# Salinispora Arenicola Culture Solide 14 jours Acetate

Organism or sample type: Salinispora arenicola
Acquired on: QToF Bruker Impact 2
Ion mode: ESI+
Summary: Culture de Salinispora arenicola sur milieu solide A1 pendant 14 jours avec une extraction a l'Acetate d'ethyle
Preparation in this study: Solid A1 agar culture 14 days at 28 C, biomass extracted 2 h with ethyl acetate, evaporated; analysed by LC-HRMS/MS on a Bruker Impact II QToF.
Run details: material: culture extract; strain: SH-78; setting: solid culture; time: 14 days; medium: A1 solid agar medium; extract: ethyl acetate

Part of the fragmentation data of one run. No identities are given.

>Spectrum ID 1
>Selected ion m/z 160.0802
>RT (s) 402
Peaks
118.064, 100
91.054, 26
108.959, 18
131.118, 17
120.055, 16
130.066, 14
90.947, 14
125.961, 11
55.935, 10
72.937, 8
97.008, 8
117.059, 8
117.069, 7
55.054, 7
146.961, 6
153.954, 6
119.068, 6
115.054, 6

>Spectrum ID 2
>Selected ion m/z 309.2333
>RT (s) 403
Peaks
59.049, 100
117.091, 45
60.053, 8
57.033, 8
307.147, 7
157.064, 7
158.122, 7
251.132, 7
114.092, 6
118.094, 6
175.137, 5
152.078, 5
182.091, 5
96.081, 5
246.182, 5
151.079, 4
167.069, 4
181.137, 4

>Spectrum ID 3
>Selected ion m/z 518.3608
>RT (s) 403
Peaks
89.060, 100
133.086, 96
501.327, 32
177.112, 27
45.034, 26
191.127, 23
147.101, 22
103.075, 18
235.161, 10
87.044, 10
297.191, 9
59.049, 9
101.058, 8
502.338, 8
293.194, 7
107.071, 7
355.237, 6
249.168, 5

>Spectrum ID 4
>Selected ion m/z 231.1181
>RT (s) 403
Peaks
130.065, 100
118.065, 70
157.076, 50
175.087, 48
158.060, 29
86.060, 25
114.055, 25
57.033, 21
131.069, 8
158.079, 6
176.090, 6
119.068, 6
185.106, 6
156.069, 5
213.103, 4
104.070, 4
103.055, 3
159.062, 3

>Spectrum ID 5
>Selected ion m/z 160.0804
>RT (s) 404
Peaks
118.064, 100
91.054, 34
130.064, 26
120.055, 22
131.118, 21
117.057, 17
108.957, 16
55.934, 13
119.068, 12
97.007, 11
153.956, 10
115.054, 10
146.960, 9
90.947, 8
125.003, 8
106.991, 8
125.961, 7
69.069, 7

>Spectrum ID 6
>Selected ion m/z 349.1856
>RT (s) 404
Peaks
219.116, 100
142.086, 84
149.075, 46
331.170, 39
132.048, 16
100.076, 10
102.036, 9
220.121, 8
120.048, 7
131.063, 7
159.058, 6
332.171, 6
114.037, 6
151.077, 6
95.050, 5
143.089, 5
332.183, 5
139.039, 5

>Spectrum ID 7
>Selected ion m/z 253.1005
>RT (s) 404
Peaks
105.035, 100
135.090, 86
235.146, 80
237.105, 80
209.109, 72
236.108, 67
133.077, 66
169.991, 65
164.077, 63
105.071, 59
114.089, 58
91.055, 54
209.063, 54
103.052, 52
139.079, 52
211.148, 50
93.071, 49
151.077, 49

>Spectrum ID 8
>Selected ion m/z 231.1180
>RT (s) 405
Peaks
130.065, 100
118.065, 76
175.087, 51
157.075, 49
114.055, 29
57.033, 26
158.060, 26
86.060, 23
131.068, 8
119.069, 7
176.089, 6
158.079, 5
185.107, 5
156.068, 5
159.063, 3
91.054, 3
104.071, 2
231.116, 2

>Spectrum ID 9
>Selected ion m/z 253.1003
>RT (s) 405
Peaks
114.092, 100
192.064, 97
91.054, 88
251.117, 80
130.066, 76
93.070, 69
211.152, 62
89.060, 58
105.069, 58
113.062, 54
194.959, 52
111.080, 48
237.102, 45
251.093, 42
123.080, 41
79.053, 39
69.070, 39
151.067, 39

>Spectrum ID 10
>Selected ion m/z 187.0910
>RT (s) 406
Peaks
91.054, 100
120.044, 81
119.051, 42
160.077, 29
130.064, 28
146.061, 23
169.075, 22
144.053, 21
159.092, 19
115.053, 17
144.046, 14
105.071, 14
116.049, 13
105.035, 13
170.083, 13
111.055, 12
108.958, 12
118.042, 11

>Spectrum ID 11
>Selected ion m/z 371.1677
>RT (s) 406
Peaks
371.163, 100
96.082, 13
114.093, 8
73.028, 7
212.128, 7
310.195, 7
241.099, 6
97.065, 6
163.111, 5
156.100, 5
45.034, 5
123.084, 5
310.208, 5
87.044, 4
59.049, 3
103.074, 3
130.064, 3
354.218, 3

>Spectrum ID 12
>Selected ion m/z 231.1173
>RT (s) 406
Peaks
130.065, 100
118.065, 79
175.086, 61
157.076, 60
114.055, 33
158.060, 28
86.060, 28
57.033, 25
176.089, 9
158.078, 8
131.068, 8
119.069, 7
185.108, 6
156.069, 6
231.115, 5
104.070, 5
159.061, 4
91.055, 4

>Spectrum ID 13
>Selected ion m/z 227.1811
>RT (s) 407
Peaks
86.097, 100
154.159, 43
114.091, 22
182.154, 15
199.180, 13
156.082, 7
69.070, 6
181.951, 5
113.034, 5
98.097, 4
87.100, 4
200.183, 4
72.046, 4
126.095, 4
155.163, 3
157.086, 3
184.088, 3
105.032, 3

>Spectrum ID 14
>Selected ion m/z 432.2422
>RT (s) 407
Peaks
265.142, 100
190.084, 94
191.087, 10
266.144, 9
293.134, 8
109.029, 6
231.112, 5
96.080, 5
363.172, 5
134.096, 4
165.989, 4
308.110, 4
430.209, 4
430.323, 4
277.144, 4
105.036, 4
199.120, 4
114.090, 4

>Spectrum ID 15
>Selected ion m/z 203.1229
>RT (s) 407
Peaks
144.081, 100
143.073, 17
117.070, 12
145.085, 10
115.054, 9
91.054, 7
117.056, 5
155.060, 3
103.053, 3

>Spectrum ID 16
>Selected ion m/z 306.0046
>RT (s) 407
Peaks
120.057, 100
246.961, 75
91.054, 13
263.990, 13
121.062, 11
119.049, 8
306.000, 6
247.967, 5
114.092, 5
304.142, 4
92.068, 4
92.063, 4
203.100, 4
304.116, 4
276.173, 3
216.086, 3
304.154, 3
169.079, 3

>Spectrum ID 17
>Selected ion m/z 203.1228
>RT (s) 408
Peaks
144.081, 100
143.073, 13
117.070, 10
115.054, 9
145.084, 9
91.053, 5
117.057, 5
155.060, 3
103.054, 3

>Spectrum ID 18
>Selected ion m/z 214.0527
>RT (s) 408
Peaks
115.054, 100
121.076, 89
139.086, 63
107.050, 57
142.063, 52
145.062, 45
212.147, 44
170.058, 36
130.066, 33
185.076, 32
199.087, 30
53.038, 25
127.052, 20
171.089, 19
70.064, 18
122.083, 17
120.026, 17
198.054, 16

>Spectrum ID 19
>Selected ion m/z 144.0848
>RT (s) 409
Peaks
91.054, 100
118.065, 95
117.057, 52
115.054, 35
117.070, 21
89.039, 16
90.047, 12
142.065, 7
116.061, 7
53.039, 4
128.064, 3
128.051, 3
65.039, 3
103.056, 3
116.051, 3
84.959, 2

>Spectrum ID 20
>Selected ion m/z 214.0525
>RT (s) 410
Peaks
121.076, 100
115.054, 88
139.086, 49
107.048, 46
142.066, 45
145.065, 38
198.055, 31
170.059, 31
199.097, 22
103.055, 22
199.084, 22
140.052, 19
155.066, 18
123.056, 17
140.148, 17
155.080, 17
212.148, 16
80.050, 15

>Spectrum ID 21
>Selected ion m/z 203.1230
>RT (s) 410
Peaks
144.081, 100
143.074, 14
117.070, 13
145.084, 10
115.055, 9
91.054, 4
117.058, 4
103.055, 3
155.061, 3

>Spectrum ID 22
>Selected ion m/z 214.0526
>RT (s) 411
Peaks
115.055, 100
126.056, 48
105.035, 46
130.063, 45
121.080, 43
170.060, 42
142.065, 41
212.147, 37
155.060, 37
103.052, 36
107.051, 36
139.086, 36
95.084, 30
80.050, 27
70.064, 24
95.011, 24
105.069, 24
199.094, 24

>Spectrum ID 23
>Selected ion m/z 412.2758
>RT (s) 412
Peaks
157.086, 100
139.076, 74
99.044, 73
97.065, 66
109.065, 63
138.091, 54
163.112, 48
123.081, 47
165.091, 47
95.086, 41
151.075, 33
203.143, 31
220.169, 27
107.086, 22
161.097, 20
191.107, 20
168.102, 19
180.140, 18

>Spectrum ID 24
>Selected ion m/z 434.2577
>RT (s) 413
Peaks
237.110, 100
295.150, 26
432.352, 15
238.113, 11
108.055, 10
111.041, 10
196.106, 8
253.141, 6
123.041, 6
114.091, 5
137.057, 5
296.154, 5
207.100, 4
432.231, 4
190.085, 4
138.029, 3
109.027, 3
110.035, 3

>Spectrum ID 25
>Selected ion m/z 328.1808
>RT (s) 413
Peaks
114.092, 100
96.081, 54
300.180, 33
212.128, 28
282.170, 21
230.139, 19
258.136, 18
240.121, 13
115.094, 7
301.189, 6
194.118, 6
226.108, 5
310.166, 5
283.181, 4
69.070, 4
283.171, 4
259.138, 4
55.054, 3

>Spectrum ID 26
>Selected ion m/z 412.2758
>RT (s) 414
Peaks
157.086, 100
139.075, 84
99.044, 75
97.065, 72
109.065, 71
138.091, 59
163.112, 53
165.091, 52
95.086, 47
123.080, 42
203.143, 33
69.070, 33
151.075, 31
220.170, 26
107.085, 25
168.102, 23
191.107, 23
161.097, 22

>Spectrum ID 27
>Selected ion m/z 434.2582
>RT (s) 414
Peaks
237.110, 100
295.151, 25
238.112, 13
111.042, 11
432.350, 9
190.085, 9
108.054, 8
432.236, 7
123.042, 7
114.091, 7
196.107, 7
296.155, 6
137.058, 5
138.029, 4
140.044, 4
249.159, 4
110.034, 3
136.077, 3

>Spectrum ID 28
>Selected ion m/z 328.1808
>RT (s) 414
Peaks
114.091, 100
96.081, 64
282.170, 39
212.128, 36
300.181, 29
230.139, 25
258.134, 23
240.123, 18
310.165, 12
194.117, 10
98.097, 8
115.095, 6
301.182, 6
213.133, 6
283.180, 6
328.177, 6
69.070, 5
231.141, 4

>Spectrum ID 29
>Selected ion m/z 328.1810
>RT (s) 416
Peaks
96.081, 100
114.091, 97
212.128, 71
282.170, 68
240.123, 43
300.181, 40
258.133, 35
310.165, 34
230.139, 24
98.096, 16
194.117, 14
283.174, 12
213.131, 11
69.070, 11
115.095, 7
301.185, 7
239.154, 6
71.049, 6

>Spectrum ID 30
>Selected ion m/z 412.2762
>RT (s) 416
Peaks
139.075, 100
157.086, 92
99.044, 77
97.065, 64
109.065, 63
138.091, 61
95.086, 52
123.081, 51
163.112, 49
165.091, 48
151.075, 38
203.143, 35
191.107, 27
161.096, 25
168.103, 25
220.169, 25
107.086, 24
69.070, 18
